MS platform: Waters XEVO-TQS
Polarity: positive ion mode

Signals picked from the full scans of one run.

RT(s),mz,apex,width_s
302,239.726,1.2e8,152
302,240.608,7.5e7,152
302,212.375,3.5e7,134
302,260.648,2.8e7,10
302,211.744,2.4e7,134
304,240.356,1.3e8,170
304,240.104,1.3e8,170
304,240.167,1.3e8,176
304,239.852,1.3e8,158
304,239.789,1.3e8,154
304,240.545,1.2e8,152
304,305.706,9.5e7,150
304,91.049,7.0e7,146
304,306.336,4.6e7,152
304,90.608,4.4e7,138
304,212.248,3.5e7,144
304,240.797,3.2e7,154
304,239.600,2.4e7,32
306,331.606,1.3e8,570
306,361.979,1.3e8,213
306,305.643,1.3e8,160
306,305.769,7.2e7,150
306,91.112,7.1e7,148
306,306.084,4.9e7,150
306,306.273,4.9e7,154
306,306.021,4.9e7,152
308,239.915,1.3e8,162
308,240.041,1.3e8,166
308,459.583,1.3e8,263
308,305.832,6.0e7,150
308,305.895,5.0e7,156
308,306.399,4.6e7,154
308,305.958,4.5e7,152
308,306.462,4.4e7,154
308,212.059,3.7e7,128
308,212.185,3.7e7,140
308,212.122,3.7e7,136
308,306.525,3.5e7,156
308,211.933,3.5e7,134
308,211.996,3.5e7,130
308,374.140,2.7e7,156
308,374.392,2.6e7,148
308,374.077,2.5e7,158
310,346.477,4.5e7,146
310,240.923,3.8e7,150
310,241.112,3.7e7,148
310,240.986,3.6e7,148
310,212.311,3.6e7,128
310,240.860,3.3e7,152
310,212.438,3.3e7,132
310,374.203,2.7e7,154
310,374.518,2.7e7,154
310,374.455,2.6e7,156
312,303.627,1.3e8,239
312,303.564,7.3e7,106
312,90.860,6.3e7,148
312,346.414,5.1e7,142
312,346.162,5.0e7,152
312,345.910,4.5e7,136
312,374.266,2.7e7,158
312,345.658,2.6e7,124
314,346.288,5.3e7,134
314,346.099,5.2e7,138
314,346.351,5.2e7,144
314,346.036,4.9e7,146
314,240.734,4.1e7,152
314,345.784,3.8e7,158
314,346.540,3.8e7,156
316,240.041,1.3e8,166
316,240.167,1.3e8,176
316,240.293,1.3e8,170
316,240.356,1.3e8,170
316,485.795,1.3e8,279
316,346.225,5.2e7,146
316,345.973,4.8e7,140
318,345.847,4.3e7,146
320,240.104,1.3e8,170
320,362.546,1.3e8,205
320,260.963,5.6e7,14
320,260.900,5.4e7,14
320,260.837,5.3e7,14
320,261.215,5.3e7,14
320,261.089,5.2e7,14
320,261.026,5.2e7,14
320,261.279,5.1e7,14
320,261.152,5.1e7,14
320,260.711,5.1e7,14
320,260.774,5.1e7,14
320,260.648,4.5e7,14
320,260.585,4.2e7,12
320,345.721,3.3e7,140
320,374.329,2.6e7,170
320,374.014,2.4e7,166
320,373.951,2.4e7,156
322,261.342,4.2e7,14
322,260.522,3.2e7,12
328,331.543,7.1e7,184
330,362.168,1.3e8,215
330,347.989,3.5e7,102
332,348.116,4.0e7,96
332,348.053,4.0e7,100
332,348.179,3.9e7,100
332,348.368,3.9e7,100
332,347.864,3.2e7,112
332,347.800,3.1e7,110
334,362.105,1.3e8,215
334,485.795,1.3e8,279
334,348.305,4.0e7,102
334,348.242,3.7e7,104
334,348.431,3.7e7,98
334,348.494,3.7e7,72
334,347.927,3.5e7,102
334,347.737,3.1e7,102
334,347.674,2.4e7,106
336,362.042,1.3e8,213
336,362.231,1.3e8,215
338,303.627,1.3e8,239
340,458.953,1.3e8,263
342,459.583,1.3e8,263
342,430.221,2.4e7,195
344,459.079,1.3e8,265
350,459.142,1.3e8,265
350,362.231,1.3e8,215
352,458.953,1.3e8,263
356,114.181,1.3e8,14
356,114.055,1.3e8,14
356,113.992,1.3e8,14
356,114.307,1.3e8,12
356,114.244,1.3e8,14
356,113.803,1.3e8,14
356,113.740,1.3e8,14
356,113.677,1.3e8,12
356,113.613,1.3e8,12
356,114.118,1.3e8,14
356,485.795,1.3e8,279
356,113.866,1.3e8,14
356,113.929,1.3e8,14
356,114.370,1.3e8,12
356,113.550,1.3e8,8
356,114.433,8.2e7,10
358,361.916,1.3e8,219
366,361.916,1.3e8,219
366,361.853,1.3e8,229
372,458.953,1.3e8,263
372,459.583,1.3e8,263
374,361.853,1.3e8,229
376,486.803,1.3e8,271
378,97.226,3.7e7,30
378,97.100,3.7e7,28
378,97.163,3.6e7,30
378,97.289,3.3e7,30
378,96.785,3.1e7,30
378,96.658,2.4e7,30
380,362.168,1.3e8,215
380,97.037,3.9e7,30
380,96.974,3.5e7,30
380,96.911,3.5e7,30
380,96.848,3.4e7,30
380,97.352,2.5e7,30
382,361.853,1.3e8,229
382,96.722,2.7e7,30
384,362.357,1.3e8,215
384,362.420,1.3e8,215
384,361.979,1.3e8,213
384,362.231,1.3e8,215
386,361.916,1.3e8,219
390,486.740,1.3e8,291
392,124.013,3.4e7,16
394,83.170,5.6e7,10
394,83.107,5.6e7,10
394,83.044,5.3e7,12
394,83.233,5.1e7,12
394,82.981,5.1e7,12
394,82.855,5.0e7,10
394,82.918,4.8e7,12
394,82.792,4.7e7,14
394,83.296,4.5e7,12
394,82.729,4.5e7,12
394,124.076,4.1e7,14
394,124.139,4.0e7,14
394,124.202,3.9e7,14
394,82.666,3.8e7,12
394,124.265,3.8e7,14
394,83.359,3.7e7,8
394,123.887,3.3e7,12
394,123.950,3.3e7,16
394,123.761,3.2e7,14
394,124.328,3.2e7,16
394,82.603,3.2e7,12
394,123.698,3.2e7,14
394,123.824,3.2e7,16
394,123.635,3.0e7,14
410,305.013,1.3e8,233
426,125.085,4.6e7,12
426,124.833,4.4e7,6
426,124.959,4.4e7,6
426,125.211,4.0e7,6
426,124.896,4.0e7,6
428,122.942,2.7e7,8
430,206.892,4.7e7,8
430,207.018,4.4e7,8
430,206.639,4.3e7,6
430,206.955,4.3e7,8
430,206.829,4.2e7,8
430,206.703,4.1e7,6
430,207.081,4.1e7,6
430,206.766,4.0e7,8
430,290.708,4.0e7,8
430,206.576,4.0e7,6
430,290.771,4.0e7,6
430,290.834,3.8e7,8
430,290.897,3.7e7,6
430,290.960,3.6e7,6
430,290.393,3.6e7,6
430,290.582,3.5e7,8
430,206.450,3.5e7,6
430,291.023,3.4e7,6
430,290.519,3.4e7,8
430,290.456,3.3e7,6
430,291.086,2.8e7,10
430,290.267,2.8e7,6
430,122.753,2.6e7,8
430,122.627,2.6e7,8
430,122.879,2.5e7,8
430,123.068,2.5e7,8
430,123.005,2.5e7,8
430,122.816,2.4e7,8
430,122.690,2.4e7,8
430,123.131,2.3e7,8
436,458.197,1.3e8,491
436,458.386,1.3e8,491
454,132.081,1.3e8,8
454,132.018,1.3e8,8
454,131.955,1.3e8,8
454,132.144,1.3e8,8
454,131.829,1.3e8,8
454,132.207,1.3e8,8
454,132.270,1.3e8,8
454,131.892,1.3e8,8
454,131.766,1.3e8,8
454,131.703,1.3e8,8
454,131.640,1.3e8,8
454,451.833,1.3e8,6
454,452.022,1.3e8,6
454,451.959,1.3e8,6
454,452.085,1.3e8,6
454,451.896,1.3e8,6
454,451.770,1.3e8,6
454,452.148,1.2e8,6
454,132.333,1.2e8,6
454,451.707,1.2e8,6
454,452.211,1.2e8,6
454,451.644,1.2e8,6
454,131.577,1.1e8,6
454,451.581,1.1e8,6
454,451.518,1.0e8,6
454,451.455,9.2e7,6
454,132.396,6.8e7,6
454,131.514,6.7e7,6
454,451.392,6.7e7,6
454,414.090,4.6e7,6
454,413.649,4.3e7,6
454,114.181,3.9e7,12
454,114.055,3.6e7,6
454,114.118,3.4e7,6
454,114.244,3.4e7,8
454,320.011,3.3e7,12
454,113.929,3.3e7,12
454,320.074,3.3e7,14
454,319.759,3.3e7,12
454,320.137,3.3e7,14
454,113.992,3.3e7,10
454,319.948,3.3e7,14
454,113.803,3.3e7,10
454,113.866,3.3e7,6
454,320.200,3.0e7,14
454,319.633,3.0e7,10
454,282.138,3.0e7,6
454,113.740,2.9e7,6
454,281.760,2.9e7,6
454,281.823,2.9e7,6
454,282.201,2.9e7,8
454,282.012,2.9e7,6
454,114.307,2.8e7,8
454,319.696,2.8e7,14
454,113.677,2.8e7,6
454,281.886,2.8e7,6
454,282.264,2.8e7,8
454,282.327,2.8e7,8
454,319.570,2.7e7,12
454,282.075,2.7e7,8
454,281.949,2.7e7,6
454,113.613,2.7e7,6
454,320.326,2.6e7,12
454,281.697,2.4e7,6
454,123.005,2.4e7,8
454,123.068,2.4e7,10
454,319.507,2.4e7,10
454,122.816,2.4e7,8
456,206.829,3.2e7,8
456,206.892,2.7e7,8
456,207.018,2.7e7,8
456,290.834,2.6e7,12
460,333.685,1.3e8,533
460,303.690,1.3e8,523
460,303.753,1.3e8,558
462,304.572,1.3e8,527
466,361.664,1.3e8,503
470,319.444,9.0e7,14
470,263.862,7.6e7,12
470,263.988,7.3e7,12
470,264.051,7.2e7,14
470,264.240,7.0e7,14
470,263.925,6.8e7,14
470,263.799,6.8e7,14
470,264.114,6.7e7,14
470,264.177,6.2e7,14
470,320.200,4.3e7,14
470,320.074,4.1e7,14
470,320.137,3.9e7,12
470,320.263,3.9e7,14
470,320.452,3.0e7,10
470,320.893,3.0e7,8
470,320.326,2.9e7,16
470,321.019,2.8e7,10
470,320.956,2.8e7,12
470,321.082,2.7e7,12
470,320.767,2.6e7,10
472,300.980,1.3e8,8
472,300.917,1.3e8,8
472,300.854,1.3e8,8
472,300.791,1.3e8,8
472,300.728,1.3e8,8
472,301.232,1.3e8,8
472,301.169,1.3e8,8
472,301.106,1.3e8,8
472,301.043,1.3e8,8
472,300.665,1.3e8,8
472,301.295,1.3e8,8
472,300.602,1.3e8,8
472,300.539,1.3e8,8
472,300.476,1.2e8,8
472,301.358,1.1e8,8
472,300.413,6.0e7,8
472,246.217,3.6e7,18
472,246.028,3.4e7,18
472,245.965,3.4e7,18
472,245.902,3.4e7,18
472,246.091,3.4e7,18
472,245.776,3.4e7,18
472,246.280,3.3e7,18
472,246.154,3.2e7,18
472,245.839,3.2e7,18
472,245.713,2.9e7,18
472,245.650,2.8e7,18
472,246.343,2.8e7,18
472,245.587,2.8e7,18
472,302.870,2.7e7,12
472,302.681,2.7e7,8
472,302.933,2.6e7,14
472,303.059,2.6e7,12
472,302.807,2.5e7,14
474,319.318,1.3e8,14
474,319.255,1.3e8,14
474,319.192,1.3e8,14
474,319.129,1.3e8,14
474,319.066,1.3e8,14
474,319.003,1.3e8,14
474,318.877,1.3e8,14
474,318.814,1.3e8,14
474,318.751,1.3e8,14
474,318.688,1.3e8,14
474,318.624,1.3e8,14
474,318.561,1.3e8,14
474,318.498,1.3e8,14
474,318.940,1.3e8,14
474,333.685,1.3e8,533
474,319.381,1.3e8,12
474,318.435,1.1e8,14
474,377.039,3.6e7,10
474,318.372,3.5e7,12
474,377.165,3.5e7,8
474,376.976,3.5e7,10
474,377.228,3.4e7,10
474,377.102,3.4e7,12
474,376.598,3.2e7,10
474,376.913,3.2e7,10
474,376.661,3.1e7,10
474,376.850,3.1e7,12
474,376.787,3.1e7,10
474,376.724,3.1e7,12
474,377.291,3.0e7,10
474,302.996,2.7e7,12
474,376.535,2.7e7,12
474,303.185,2.5e7,10
474,303.122,2.5e7,12
474,302.744,2.4e7,12
478,132.018,1.3e8,16
478,131.955,1.3e8,16
478,131.892,1.3e8,16
